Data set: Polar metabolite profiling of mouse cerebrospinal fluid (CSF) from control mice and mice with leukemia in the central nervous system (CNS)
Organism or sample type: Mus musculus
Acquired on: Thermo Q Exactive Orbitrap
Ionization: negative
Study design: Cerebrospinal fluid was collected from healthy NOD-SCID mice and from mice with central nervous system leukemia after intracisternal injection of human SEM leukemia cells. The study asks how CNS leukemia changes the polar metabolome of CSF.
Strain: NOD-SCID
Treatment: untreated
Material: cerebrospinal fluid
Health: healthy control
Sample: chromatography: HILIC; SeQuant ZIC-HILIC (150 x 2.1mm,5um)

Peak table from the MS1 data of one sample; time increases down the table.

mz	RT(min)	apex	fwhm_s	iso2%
276.988	18.08	4.3e5	5	-
127.004	18.10	5.5e5	13	-
89.024	18.13	2.7e6	98	-
306.986	18.32	1.4e6	4	9
362.994	18.32	1.0e6	3	80
426.938	18.32	5.9e5	3	14
416.948	18.32	5.1e5	3	7
127.004	18.32	5.7e5	11	-
257.982	18.32	4.7e5	3	11
145.014	18.38	1.7e6	8	-
96.970	18.38	1.3e6	15	-
109.041	18.49	7.1e5	90	-
162.960	18.51	1.7e6	10	-
127.004	18.51	6.0e5	36	-
145.014	18.60	2.1e6	10	-
364.991	18.60	5.4e5	5	10
75.009	18.62	1.6e6	43	-
145.014	18.76	1.9e6	10	-
87.009	18.76	6.8e5	157	-
145.014	18.84	2.0e6	15	-
364.991	18.84	4.7e5	5	-
94.993	19.01	8.4e5	80	-
123.056	19.01	7.4e5	7	-
123.056	19.09	7.9e5	11	-
306.986	19.16	2.1e6	3	10
362.994	19.16	1.9e6	3	66
426.938	19.16	1.1e6	3	12
275.013	19.16	1.1e6	5	5
257.982	19.16	6.4e5	3	8
416.948	19.16	4.7e5	3	9
127.004	19.20	5.5e5	11	-
129.019	19.28	1.9e6	18	-
127.004	19.31	5.3e5	36	-
100.986	19.39	2.2e6	49	-
400.869	19.39	4.5e5	3	-
257.982	19.39	4.3e5	5	10
123.056	19.47	7.6e5	48	-
306.986	19.61	4.7e6	3	8
275.013	19.61	4.4e6	3	4
106.996	19.61	3.6e6	7	-
426.938	19.61	2.8e6	3	14
165.041	19.61	2.5e6	7	-
89.024	19.61	2.5e6	59	-
257.982	19.61	2.1e6	3	7
75.009	19.61	1.5e6	90	-
175.025	19.61	7.9e5	7	-
213.982	19.61	7.1e5	7	-
259.985	19.61	6.9e5	3	-
88.988	19.61	6.1e5	182	-
152.989	19.61	5.6e5	7	-
333.019	19.61	5.2e5	3	8
416.948	19.61	5.2e5	4	14
350.976	19.61	4.3e5	3	-
129.019	19.69	2.0e6	21	-
88.004	19.69	7.0e5	188	-
362.994	19.74	1.3e6	3	67
334.897	19.76	7.0e5	3	-
400.868	19.76	6.3e5	3	-
294.904	19.76	4.9e5	3	-
128.035	19.83	2.0e6	36	-
116.929	20.04	5.2e5	115	-
100.986	20.07	9.9e5	21	-
306.986	20.26	2.3e6	3	8
257.982	20.26	6.7e5	3	9
80.965	20.26	7.2e5	66	-
109.041	20.32	6.2e5	34	-
257.982	20.35	3.5e6	3	28
416.948	20.35	1.2e6	3	-
426.938	20.35	9.2e5	3	10
152.989	20.35	7.8e5	7	-
364.991	20.35	5.8e5	3	8
350.976	20.35	5.8e5	3	-
138.986	20.35	5.6e5	7	-
276.987	20.35	4.4e5	4	-
124.040	20.43	9.2e5	38	-
80.965	20.43	7.1e5	10	-
94.993	20.54	1.1e6	21	-
120.067	20.59	1.5e6	43	-
100.986	20.65	1.3e6	28	-
306.986	20.73	1.6e6	5	10
109.041	20.73	6.2e5	21	-
257.982	20.73	6.2e5	4	6
364.991	20.73	5.8e5	5	-
75.009	20.84	1.5e6	30	-
80.965	20.84	8.2e5	16	-
257.982	20.89	4.4e5	3	-
